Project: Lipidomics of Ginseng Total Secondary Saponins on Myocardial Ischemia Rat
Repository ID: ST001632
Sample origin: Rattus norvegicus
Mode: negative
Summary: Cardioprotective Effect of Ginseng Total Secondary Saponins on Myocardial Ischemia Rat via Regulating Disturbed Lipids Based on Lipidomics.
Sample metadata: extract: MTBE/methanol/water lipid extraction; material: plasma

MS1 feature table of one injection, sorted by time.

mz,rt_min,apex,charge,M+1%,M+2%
690.508,13.97,1.6e3,-,-,-
828.503,13.99,1.1e3,-,-,-
682.636,14.01,2.7e3,-,-,-
829.582,14.01,1.7e3,-,-,-
852.578,14.01,1.6e3,-,-,-
960.745,14.02,7.2e3,1,61,-
680.657,14.02,3.3e3,1,44,-
698.418,14.02,3.2e3,-,-,-
742.539,14.02,1.8e3,-,-,-
716.633,14.04,5.5e3,1,53,-
986.762,14.04,4.3e3,-,-,-
716.491,14.04,1.6e3,-,-,-
716.555,14.04,1.2e3,-,-,-
710.623,14.06,5.7e3,-,-,-
904.715,14.06,3.2e3,-,-,-
878.700,14.06,2.4e3,-,-,-
719.534,14.06,1.9e3,-,-,-
836.563,14.06,1.6e3,-,-,-
747.567,14.08,5.8e3,-,-,-
955.712,14.08,5.6e3,1,44,-
942.816,14.08,3.4e3,-,-,-
738.663,14.08,3.3e3,-,-,-
699.421,14.08,9.7e2,-,-,-
884.722,14.10,3.6e3,-,-,-
744.424,14.10,2.7e3,-,-,-
720.631,14.10,1.2e3,-,-,-
923.585,14.13,1.5e3,-,-,-
828.501,14.13,1.4e3,-,-,-
1012.778,14.15,3.6e3,-,-,-
805.411,14.15,1.3e3,-,-,-
842.471,14.17,1.9e3,-,-,-
696.652,14.21,6.7e3,1,55,-
1101.238,14.21,3.7e3,-,-,-
848.650,14.21,9.5e2,-,-,-
1116.266,14.22,3.6e3,-,-,-
1091.246,14.22,2.7e3,-,-,-
730.650,14.22,2.4e3,-,-,-
766.541,14.22,1.7e3,-,-,-
859.462,14.24,1.2e3,-,-,-
776.640,14.26,3.4e3,-,-,-
853.503,14.28,1.6e3,-,-,-
600.345,14.28,1.1e3,-,-,-
807.475,14.30,1.3e3,-,-,-
805.581,14.31,3.0e3,-,-,-
750.528,14.31,1.7e3,-,-,-
985.751,14.33,5.8e3,1,49,-
856.598,14.33,2.5e3,-,-,-
1011.767,14.37,3.7e3,1,63,-
988.777,14.39,7.4e3,1,82,-
816.533,14.39,2.1e3,-,-,-
1014.793,14.41,2.4e3,-,-,-
805.412,14.42,9.2e2,-,-,-
847.648,14.44,1.8e3,-,-,-
719.534,14.46,1.4e3,-,-,-
923.585,14.48,1.6e3,-,-,-
610.420,14.48,1.5e3,-,-,-
712.639,14.50,5.0e3,1,52,-
611.377,14.50,2.9e3,-,-,-
766.540,14.52,1.7e3,-,-,-
829.582,14.53,1.4e3,-,-,-
826.534,14.53,8.6e2,-,-,-
858.713,14.55,3.0e3,1,47,-
925.667,14.55,1.9e3,-,-,-
690.508,14.55,1.1e3,-,-,-
854.577,14.59,3.5e3,-,-,-
779.520,14.61,3.1e3,-,-,-
833.501,14.61,2.1e3,-,-,-
927.680,14.61,2.0e3,-,-,-
843.553,14.61,1.9e3,-,-,-
777.484,14.61,1.6e3,-,-,-
805.478,14.62,5.1e3,1,60,36
842.471,14.62,2.8e3,-,-,-
852.578,14.62,2.8e3,-,-,-
818.473,14.62,1.9e3,-,-,-
856.614,14.62,1.4e3,-,-,-
801.503,14.64,7.3e3,-,-,-
845.492,14.64,1.7e3,-,-,-
600.344,14.64,1.1e3,-,-,-
831.481,14.64,8.5e2,-,-,-
776.480,14.66,4.0e3,-,-,-
847.584,14.66,2.0e3,-,-,-
794.528,14.66,1.4e3,-,-,-
832.498,14.68,3.6e3,-,-,-
802.506,14.70,3.0e3,-,-,-
871.553,14.70,2.2e3,-,-,-
985.799,14.72,4.3e3,1,72,-
883.495,14.73,2.6e3,-,-,-
1174.256,14.73,2.4e3,1,66,-
858.713,14.77,3.6e3,1,78,-
786.520,14.77,1.4e3,-,-,-
778.562,14.79,1.8e3,-,-,-
1017.812,14.81,2.4e3,-,-,-
1016.809,14.81,1.6e3,-,-,-
852.500,14.83,4.0e3,-,-,-
818.473,14.84,1.9e3,-,-,-
719.534,14.84,1.8e3,-,-,-
600.346,14.84,1.2e3,-,-,-
847.648,14.86,2.3e3,-,-,-
843.554,14.88,1.3e3,-,-,-
749.525,14.90,6.4e3,-,-,-
